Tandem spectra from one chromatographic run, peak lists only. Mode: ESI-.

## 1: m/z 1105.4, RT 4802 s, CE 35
tall [50-100%] at m/z 1052.0	1105.6.
medium [10-50%] at m/z 1060.6	1086.1.

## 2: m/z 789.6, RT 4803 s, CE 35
tall [50-100%] at m/z 459.4	537.4	681.0	743.6	744.6	771.4.
medium [10-50%] at m/z 553.8	746.6	768.7	772.0	784.0	785.0	789.4.
short [0-10%] at m/z 421.4	457.0	741.0.

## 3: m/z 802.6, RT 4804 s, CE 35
tall [50-100%] at m/z 742.6.
medium [10-50%] at m/z 756.5.
short [0-10%] at m/z 342.9	414.2	454.3	461.0	470.2	568.2	575.0	611.1	703.2	712.3	743.3	754.8	757.7	764.0	784.4	802.3.

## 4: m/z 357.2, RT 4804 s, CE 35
tall [50-100%] at m/z 339.3.
medium [10-50%] at m/z 323.4	341.3.
short [0-10%] at m/z 187.1	199.2	201.2	215.2	217.2	227.3	229.3	241.2	243.2	255.4	257.1	259.4	263.4	269.3	271.4	285.2	289.1	297.4	299.4	301.0	310.7	311.3	313.6	321.5	340.1.

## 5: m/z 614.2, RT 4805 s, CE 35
tall [50-100%] at m/z 547.0	568.4	576.4.
medium [10-50%] at m/z 224.0	269.3	281.2	291.1	332.2	337.2	359.6	385.6	404.6	456.7	477.5	496.6	528.7	549.7	569.5	578.3	586.0	595.2	596.5	599.1.
short [0-10%] at m/z 255.7	341.5	406.3	518.5	551.4.

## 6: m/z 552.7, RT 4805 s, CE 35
tall [50-100%] at m/z 456.2.
medium [10-50%] at m/z 203.8	221.9	506.3	514.2	516.3	534.9.
short [0-10%] at m/z 201.9	219.8	222.9	245.8	265.9	282.2	358.5	380.5	454.5	459.5	467.4	492.8	493.4	508.4	509.7	513.0	517.4	522.4	526.9	535.5	552.8.

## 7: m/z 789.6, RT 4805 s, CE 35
tall [50-100%] at m/z 458.3	664.1	723.2.
medium [10-50%] at m/z 433.1	457.1	459.5	463.9	521.1	541.7	654.5	685.6	693.3	708.2	718.4	727.8	729.8	731.8	741.4	743.3	745.5	761.8	762.9	766.2	771.2	772.3.
short [0-10%] at m/z 694.4.

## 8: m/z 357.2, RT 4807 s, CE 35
tall [50-100%] at m/z 339.2.
medium [10-50%] at m/z 341.4.
short [0-10%] at m/z 185.1	199.2	200.9	213.2	215.1	229.1	239.0	243.2	255.2	257.3	259.3	269.3	271.3	273.4	285.4	287.3	293.2	295.4	297.3	299.2	311.0	313.3	315.3	321.4	323.4	340.4.

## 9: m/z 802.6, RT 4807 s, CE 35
tall [50-100%] at m/z 742.6.
medium [10-50%] at m/z 756.6.
short [0-10%] at m/z 279.4	455.3	456.3	457.4	471.1	489.3	535.3	744.8	748.5	755.6	763.1	766.1	783.5	784.4	802.7.

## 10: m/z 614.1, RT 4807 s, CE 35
tall [50-100%] at m/z 567.8	613.9.
medium [10-50%] at m/z 316.0	395.4	530.2	540.1	545.5	546.2	560.2	567.1	568.5	571.1	573.4	575.7	595.6	596.5	598.7.
short [0-10%] at m/z 411.6	586.3	599.8.

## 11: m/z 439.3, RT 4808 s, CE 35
tall [50-100%] at m/z 218.9	421.2.
medium [10-50%] at m/z 167.1	209.2	269.2	315.3	325.6	331.2	349.0	358.7	371.4	377.4	378.3	379.5	382.0	393.0	395.4	397.0	400.6	401.3	402.8	403.5	411.6	418.8.
short [0-10%] at m/z 173.1	263.1	383.0	422.0.

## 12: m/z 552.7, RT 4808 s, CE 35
tall [50-100%] at m/z 221.8	456.2.
medium [10-50%] at m/z 204.0	220.0	457.2	506.3	514.3	516.6	534.2	535.2	552.7.
short [0-10%] at m/z 166.9	169.0	221.0	222.8	238.1	282.2	327.1	358.5	387.5	423.0	431.0	438.1	473.7	478.3	494.6	515.6	535.9.

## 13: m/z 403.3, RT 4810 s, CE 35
tall [50-100%] at m/z 359.3.
medium [10-50%] at m/z 341.4	387.4.
short [0-10%] at m/z 322.2	344.2	369.1	383.0	386.8	389.4.

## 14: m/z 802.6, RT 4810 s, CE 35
tall [50-100%] at m/z 743.7.
medium [10-50%] at m/z 742.7.
short [0-10%] at m/z 435.3	444.1	472.4	546.4	711.8	729.3	733.4	739.5	757.1	757.8	772.4	780.7	785.2	785.8	786.9.

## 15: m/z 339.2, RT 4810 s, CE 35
tall [50-100%] at m/z 321.3.
medium [10-50%] at m/z 183.1	295.2.
short [0-10%] at m/z 183.9	231.0	239.2	243.3	257.4	263.4	268.8	271.5	275.2	281.1	285.2	293.4	296.1	299.2	303.4	309.2	322.2	323.4.

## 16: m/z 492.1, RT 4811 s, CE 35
tall [50-100%] at m/z 456.2.
medium [10-50%] at m/z 454.3	455.3	474.0.
short [0-10%] at m/z 366.6	396.1	404.2	411.4	417.8	431.3	445.4	446.3	447.9	449.5	457.1	465.8	468.6	475.7.

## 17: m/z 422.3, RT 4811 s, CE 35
tall [50-100%] at m/z 326.5	340.3	358.4.
medium [10-50%] at m/z 209.4	236.9	344.5	357.2	369.2	375.9	379.2	404.1	414.1.
short [0-10%] at m/z 185.2	260.3	267.3	284.8	293.0	333.9	339.2	343.4	355.1	359.6	360.6	368.4	377.0	378.1	392.4	394.8.

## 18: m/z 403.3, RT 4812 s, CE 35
tall [50-100%] at m/z 339.4	357.1.
medium [10-50%] at m/z 385.3.
short [0-10%] at m/z 157.0	187.0	309.4	312.3	318.8	321.4	323.3	335.0	359.4	366.9	367.6	375.4	382.9	387.4	397.3	399.1.

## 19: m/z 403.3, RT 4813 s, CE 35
tall [50-100%] at m/z 359.3.
medium [10-50%] at m/z 341.4	387.3.
short [0-10%] at m/z 203.0	307.5	336.7	343.5	367.0	389.3	390.5.

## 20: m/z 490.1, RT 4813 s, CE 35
tall [50-100%] at m/z 454.3.
short [0-10%] at m/z 263.3	374.3	399.5	418.4	421.9	443.7	444.6	445.4	446.4	450.3	452.3	455.4	457.2	471.5	472.3	473.1	481.5.

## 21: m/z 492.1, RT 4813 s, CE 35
tall [50-100%] at m/z 456.3.
medium [10-50%] at m/z 445.4	454.2	455.3	474.1.
short [0-10%] at m/z 182.3	200.7	271.2	343.2	388.7	408.4	417.9	424.3	446.4	447.2	448.9	473.2	475.7.

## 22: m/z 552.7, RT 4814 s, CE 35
tall [50-100%] at m/z 222.0	456.3.
medium [10-50%] at m/z 203.9	424.9	457.3	464.4	506.3	508.1	516.3	533.1	534.7.
short [0-10%] at m/z 219.8	243.9	247.7	273.0	368.3	382.2	428.1	442.5	446.3	454.8	462.4	469.5	479.3	482.2	498.1	514.0	552.9.

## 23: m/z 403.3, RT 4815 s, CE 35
tall [50-100%] at m/z 339.3	357.2.
medium [10-50%] at m/z 359.3	385.2	387.3.
short [0-10%] at m/z 130.9	219.1	247.2	293.1	301.3	303.5	335.1	360.4	367.1	369.2	381.1	382.9	397.6.

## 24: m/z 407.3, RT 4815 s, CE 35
tall [50-100%] at m/z 389.4.
medium [10-50%] at m/z 343.3	361.1.
short [0-10%] at m/z 293.0	310.9	325.4	329.4	339.5	345.3	353.3	371.3	406.9.

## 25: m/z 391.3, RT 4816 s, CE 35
tall [50-100%] at m/z 345.2.
medium [10-50%] at m/z 327.4	337.3	373.2.
short [0-10%] at m/z 251.1	262.2	287.1	307.5	322.9	329.4	333.6	343.9	346.8	347.8	355.3	357.1	374.3	375.7	382.0	391.2.

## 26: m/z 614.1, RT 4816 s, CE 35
tall [50-100%] at m/z 534.4	539.0	568.2	579.5.
medium [10-50%] at m/z 177.1	264.0	283.0	345.5	349.5	378.1	389.1	434.0	456.6	518.1	522.5	524.3	528.3	529.7	540.0	567.0	570.1	578.3	581.5	595.5	596.3	614.1.
short [0-10%] at m/z 215.1	348.2.

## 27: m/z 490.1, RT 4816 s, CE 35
tall [50-100%] at m/z 454.3.
short [0-10%] at m/z 201.0	204.9	270.2	340.3	398.3	413.5	417.0	422.1	443.2	444.3	445.7	452.4	455.2	469.2	471.2	472.3	473.2	475.8.

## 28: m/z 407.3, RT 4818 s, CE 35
tall [50-100%] at m/z 389.4.
medium [10-50%] at m/z 343.4	361.1.
short [0-10%] at m/z 293.0	294.2	311.1	325.3	329.3	371.4	391.3.

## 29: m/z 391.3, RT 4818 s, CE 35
tall [50-100%] at m/z 345.2.
medium [10-50%] at m/z 327.5	373.3.
short [0-10%] at m/z 213.3	215.3	247.2	265.2	291.3	299.2	305.2	309.2	323.0	334.0	337.3	349.0	355.5	363.2	371.4	374.3.

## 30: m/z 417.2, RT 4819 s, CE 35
tall [50-100%] at m/z 399.5.
medium [10-50%] at m/z 333.0	345.5	356.2	369.2	371.3	373.4	379.5	398.8	401.5.
short [0-10%] at m/z 207.1	243.5	290.2	295.0	297.4	299.1	335.4	350.0	352.3	353.4	354.3	374.2	381.2	389.5	392.0	394.6	400.6	417.0.

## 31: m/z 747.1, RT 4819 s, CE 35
tall [50-100%] at m/z 508.7	665.1	700.8	711.2	737.8.
medium [10-50%] at m/z 277.7	364.2	373.3	457.3	468.7	494.2	510.0	551.6	586.2	606.9	615.3	645.5	676.4	685.3	688.8	697.4	701.5	705.7	721.1	727.2	730.0	741.2	747.2.

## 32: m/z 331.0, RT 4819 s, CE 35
tall [50-100%] at m/z 313.4.
medium [10-50%] at m/z 312.8.
short [0-10%] at m/z 197.2	217.3	234.9	251.3	269.4	285.1	286.2	287.1	315.3.

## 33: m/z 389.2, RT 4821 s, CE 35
tall [50-100%] at m/z 371.3.
medium [10-50%] at m/z 343.2	372.4	373.4.
short [0-10%] at m/z 145.0	157.3	171.2	176.9	185.2	191.1	201.0	205.1	215.3	219.1	231.1	261.2	281.1	295.3	303.5	321.0	334.3	353.3	355.5	369.5	374.1.

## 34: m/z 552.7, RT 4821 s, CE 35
tall [50-100%] at m/z 221.9	456.3.
medium [10-50%] at m/z 222.9	457.3	516.3	552.8.
short [0-10%] at m/z 179.9	201.9	202.7	203.8	219.8	221.0	245.9	405.3	454.3	469.2	473.8	484.3	491.9	495.1	506.2	508.4	514.4	517.7	518.6	534.2	535.0	537.5.

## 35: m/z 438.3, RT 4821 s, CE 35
tall [50-100%] at m/z 375.2	376.4	393.0	394.5	403.3	420.6.
medium [10-50%] at m/z 271.7	281.9	307.0	339.8	342.5	366.2	380.8	391.7	392.3	393.7	400.2	401.2	419.8.
short [0-10%] at m/z 138.0.

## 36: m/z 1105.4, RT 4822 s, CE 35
tall [50-100%] at m/z 1058.3.
medium [10-50%] at m/z 600.2	935.0	961.0	995.0	1010.3	1018.8	1099.9	1103.0.
short [0-10%] at m/z 1040.0.

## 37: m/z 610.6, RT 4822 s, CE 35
tall [50-100%] at m/z 564.3	565.3.
medium [10-50%] at m/z 244.0	280.0	427.3	488.3	507.5	514.5	518.0	536.3	543.0	566.4	568.4	573.9	582.4	587.0	592.5	593.2.
short [0-10%] at m/z 357.9	434.2	537.4	572.4.

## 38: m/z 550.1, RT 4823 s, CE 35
tall [50-100%] at m/z 219.8	454.2.
medium [10-50%] at m/z 514.3	532.3.
short [0-10%] at m/z 166.9	201.8	221.1	281.6	414.0	442.6	474.0	475.6	477.6	487.4	491.5	493.4	503.2	504.1	505.9	506.5	511.2	533.0	541.0	549.9.

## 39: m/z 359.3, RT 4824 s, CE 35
tall [50-100%] at m/z 341.4.
short [0-10%] at m/z 230.2	296.3	299.4	301.4	315.0	324.2	325.3	340.2	342.5	343.2.

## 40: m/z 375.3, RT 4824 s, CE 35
tall [50-100%] at m/z 357.3.
medium [10-50%] at m/z 343.5.
short [0-10%] at m/z 130.1	162.5	225.4	226.0	229.3	243.2	255.4	269.3	287.2	289.1	290.6	303.2	306.9	311.1	315.6	317.5	323.4	329.1	331.1	332.1	341.1	354.0	355.3	358.1	360.0	375.2.

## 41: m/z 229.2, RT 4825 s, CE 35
tall [50-100%] at m/z 211.0.
medium [10-50%] at m/z 142.9	166.9	183.2	185.2	201.3	209.0.
short [0-10%] at m/z 87.1	92.7	113.2	126.8	130.0	131.1	141.2	157.1	180.8	185.9	197.0	199.4	213.1.

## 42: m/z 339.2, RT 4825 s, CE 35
tall [50-100%] at m/z 321.3.
medium [10-50%] at m/z 295.2	323.4.
short [0-10%] at m/z 166.7	183.1	184.2	197.0	243.9	249.5	261.6	267.1	268.3	271.0	275.0	279.2	283.1	293.0	294.2	309.1	311.4	322.2	339.4.

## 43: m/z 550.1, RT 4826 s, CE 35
tall [50-100%] at m/z 219.9	454.2	514.2.
medium [10-50%] at m/z 201.9	495.4	532.3.
short [0-10%] at m/z 218.8	243.9	277.3	307.9	357.0	381.2	459.7	476.7	487.8	502.0	506.3	512.1	512.9	521.7	532.9	534.3	535.5.

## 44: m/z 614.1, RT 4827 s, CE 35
tall [50-100%] at m/z 567.5	595.8.
medium [10-50%] at m/z 367.6	399.6	411.5	498.1	568.1	578.1	580.8	591.4	592.1	596.5	597.2	605.4.
short [0-10%] at m/z 237.3	286.4	331.3	397.2	405.1	483.5	515.2	535.8	543.3	546.0	555.9	575.4	586.8	607.0.

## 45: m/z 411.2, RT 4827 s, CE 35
tall [50-100%] at m/z 339.4	395.2.
medium [10-50%] at m/z 351.5	357.3	367.1	368.3	392.4	393.3.
short [0-10%] at m/z 125.5	208.9	270.1	281.1	285.1	305.0	307.3	321.4	324.0	334.5	349.3	359.3	365.0	366.0	369.5	375.0	376.3	391.0	394.0	396.1.

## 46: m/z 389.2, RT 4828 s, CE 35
tall [50-100%] at m/z 371.3.
medium [10-50%] at m/z 372.3	373.3.
short [0-10%] at m/z 157.3	159.0	174.5	177.0	185.1	191.1	199.3	205.2	219.1	227.4	231.0	301.3	325.4	342.6	343.4	345.0	353.3	374.4	389.1.

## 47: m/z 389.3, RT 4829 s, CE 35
tall [50-100%] at m/z 371.3.
medium [10-50%] at m/z 343.3	372.4	373.4.
short [0-10%] at m/z 145.3	157.1	162.9	171.3	172.9	185.4	187.1	191.0	199.4	200.9	217.0	219.0	255.4	289.3	293.3	295.4	309.5	325.5	337.2	338.2	345.9	353.3	374.3	380.5.

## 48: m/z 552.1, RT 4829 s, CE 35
tall [50-100%] at m/z 221.8	456.2.
medium [10-50%] at m/z 219.7	498.9	514.4	516.3	534.1.
short [0-10%] at m/z 166.7	203.8	316.1	321.4	368.3	421.5	454.3	482.1	489.7	492.0	494.8	506.5	507.2	508.5	535.1	537.2.

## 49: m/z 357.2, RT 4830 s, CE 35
tall [50-100%] at m/z 341.3.
short [0-10%] at m/z 201.0	223.3	287.5	313.4	323.1	325.6	341.9	342.7	343.5.

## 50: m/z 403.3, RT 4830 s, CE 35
tall [50-100%] at m/z 340.2	358.0	358.8.
medium [10-50%] at m/z 245.1	288.5	331.8	360.1	368.4	377.2	385.3	386.2	387.2.
short [0-10%] at m/z 120.1	149.0	261.9	303.7	309.0	339.2	340.9	361.2	375.0	381.7	384.2	388.4	400.2.

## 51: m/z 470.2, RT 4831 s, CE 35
tall [50-100%] at m/z 434.3.
medium [10-50%] at m/z 424.2	426.4	432.2	451.5	452.4.
short [0-10%] at m/z 199.2	209.8	254.2	257.3	259.2	264.5	321.2	343.1	379.9	398.3	401.9	405.6	406.6	411.3	412.1	425.4	427.3	429.9	435.5	454.4	455.4	456.4.

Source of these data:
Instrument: LTQ-FT (Thermo Fisher Scientific)
This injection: a blank or control run
Data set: LC-MS analysis of parsley
Accession: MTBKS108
